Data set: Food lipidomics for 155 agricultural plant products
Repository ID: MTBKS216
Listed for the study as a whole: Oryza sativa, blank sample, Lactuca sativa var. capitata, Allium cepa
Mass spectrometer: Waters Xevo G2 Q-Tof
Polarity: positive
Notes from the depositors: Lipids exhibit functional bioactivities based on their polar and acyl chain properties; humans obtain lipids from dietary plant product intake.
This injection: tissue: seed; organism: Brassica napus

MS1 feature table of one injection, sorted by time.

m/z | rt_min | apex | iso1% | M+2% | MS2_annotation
705.6097 | 5.87 | 3.9e3 | 53 | 14 |
682.6297 | 5.88 | 6.5e3 | 42 | - |
629.5476 | 5.88 | 5.1e3 | 37 | - |
704.5814 | 5.90 | 3.4e3 | - | - |
704.5952 | 5.94 | 3.8e3 | - | - |
711.5264 | 5.97 | 2.8e3 | - | - |
696.5454 | 5.97 | 2.3e3 | - | - |
704.6129 | 6.03 | 2.3e3 | - | - |
902.7433 | 6.03 | 1.9e3 | 36 | - |
690.6001 | 6.04 | 7.8e4 | 50 | 16 | DG 40:4, C43H76O5 [M+NH4]+
695.5566 | 6.04 | 9.1e3 | 53 | 17 |
731.6279 | 6.04 | 3.7e3 | 63 | - |
655.5655 | 6.04 | 3.6e3 | 45 | - |
673.5736 | 6.04 | 3.2e3 | 39 | - |
784.6584 | 6.06 | 2.0e3 | 55 | - |
517.2944 | 6.08 | 9.6e3 | 42 | 93 |
640.5851 | 6.09 | 5.8e3 | - | - |
680.5813 | 6.09 | 4.9e3 | - | - |
680.5908 | 6.10 | 5.2e3 | 46 | 18 |
672.5632 | 6.13 | 3.4e3 | 28 | - |
666.6004 | 6.14 | 4.8e4 | 49 | 12 | DG 38:2, C41H76O5 [M+NH4]+
641.5891 | 6.15 | 3.2e3 | - | - |
904.7596 | 6.15 | 1.9e3 | 57 | 18 |
714.6374 | 6.18 | 2.7e3 | 41 | - |
680.6158 | 6.18 | 1.9e3 | 58 | - |
671.5569 | 6.21 | 6.4e3 | 46 | - |
631.5609 | 6.21 | 5.4e3 | 55 | 14 |
706.5953 | 6.22 | 5.4e3 | - | - |
740.6490 | 6.22 | 4.5e3 | 44 | - |
818.6778 | 6.23 | 2.0e3 | 61 | - |
694.6214 | 6.29 | 1.3e4 | 19 | - |
734.6465 | 6.34 | 3.1e3 | 38 | - |
668.6465 | 6.34 | 2.5e3 | 34 | - |
692.6150 | 6.35 | 9.6e4 | 53 | - |
713.5447 | 6.35 | 3.5e3 | 48 | 16 |
681.5949 | 6.35 | 2.1e3 | 38 | - |
697.5711 | 6.36 | 1.1e4 | 47 | 14 |
657.5772 | 6.36 | 6.9e3 | 40 | - |
695.6291 | 6.36 | 2.6e3 | - | - |
732.6103 | 6.40 | 4.0e3 | - | - |
832.6924 | 6.40 | 3.4e3 | - | - |
832.7006 | 6.41 | 4.5e3 | 75 | - |
910.7429 | 6.41 | 2.6e3 | 67 | - |
733.6103 | 6.43 | 1.9e3 | - | - |
906.7692 | 6.45 | 2.8e3 | 49 | - |
910.7587 | 6.45 | 2.2e3 | - | - |
718.6283 | 6.48 | 3.0e3 | - | - |
858.7141 | 6.48 | 2.6e3 | 54 | - |
984.8171 | 6.48 | 2.4e3 | 45 | - |
859.7124 | 6.50 | 2.2e3 | - | - |
420.3174 | 6.50 | 2.1e3 | 25 | - |
392.2855 | 6.51 | 2.8e3 | - | - |
670.6113 | 6.53 | 2.2e3 | - | - |
932.7870 | 6.54 | 2.1e3 | 67 | 25 |
956.7844 | 6.54 | 2.0e3 | - | - |
420.3157 | 6.54 | 2.1e3 | - | - |
708.6126 | 6.58 | 4.9e3 | 38 | - |
909.7336 | 6.60 | 4.7e3 | - | - |
886.7433 | 6.60 | 3.4e3 | - | - |
668.6151 | 6.61 | 5.9e3 | 43 | - |
715.5646 | 6.61 | 3.4e3 | - | - |
735.6612 | 6.61 | 4.0e3 | - | - |
708.6410 | 6.61 | 3.5e3 | - | - |
697.6390 | 6.61 | 2.3e3 | - | - |
694.6315 | 6.62 | 9.1e4 | 50 | - | DG 40:2, C43H80O5 [M+NH4]+
832.2444 | 6.62 | 2.1e3 | - | - |
958.7998 | 6.64 | 2.4e3 | - | - |
886.7482 | 6.66 | 4.4e3 | 50 | 24 |
683.6099 | 6.67 | 2.1e3 | - | - |
696.6384 | 6.68 | 1.2e4 | - | - |
699.5873 | 6.68 | 1.0e4 | 45 | - |
982.8037 | 6.68 | 4.1e3 | 88 | - |
677.6025 | 6.68 | 2.3e3 | 40 | - |
659.5942 | 6.69 | 1.0e4 | 48 | - |
735.6516 | 6.69 | 5.3e3 | - | - |
912.7615 | 6.71 | 3.1e3 | - | - |
715.5607 | 6.71 | 2.9e3 | - | - |
734.6264 | 6.72 | 4.8e3 | - | - |
932.7889 | 6.72 | 2.4e3 | 83 | 32 |
958.8018 | 6.79 | 3.4e3 | - | - |
392.2871 | 6.80 | 2.7e3 | 26 | - |
958.7881 | 6.81 | 3.1e3 | - | - |
985.8226 | 6.81 | 2.6e3 | - | - |
958.8217 | 6.81 | 2.4e3 | - | - |
959.8030 | 6.81 | 2.0e3 | 52 | 28 |
720.6473 | 6.82 | 4.9e3 | 50 | - |
884.7305 | 6.84 | 1.2e4 | 60 | 27 |
934.7936 | 6.86 | 2.9e3 | 69 | - |
149.9312 | 6.86 | 2.7e3 | - | - |
988.8534 | 6.86 | 2.3e3 | - | - |
938.7757 | 6.86 | 2.1e3 | - | - |
860.7276 | 6.86 | 2.4e3 | - | - |
860.7371 | 6.87 | 2.6e3 | - | - |
910.7444 | 6.88 | 1.2e4 | 60 | 25 | C57H100NO7+
399.3453 | 6.88 | 2.0e3 | - | - |
984.8178 | 6.92 | 4.1e3 | 69 | - |
392.2818 | 6.92 | 2.6e3 | - | - |
188.9580 | 6.92 | 2.2e3 | - | - |
960.8176 | 6.93 | 4.6e3 | 65 | - |
888.7603 | 6.94 | 5.1e3 | 58 | - |
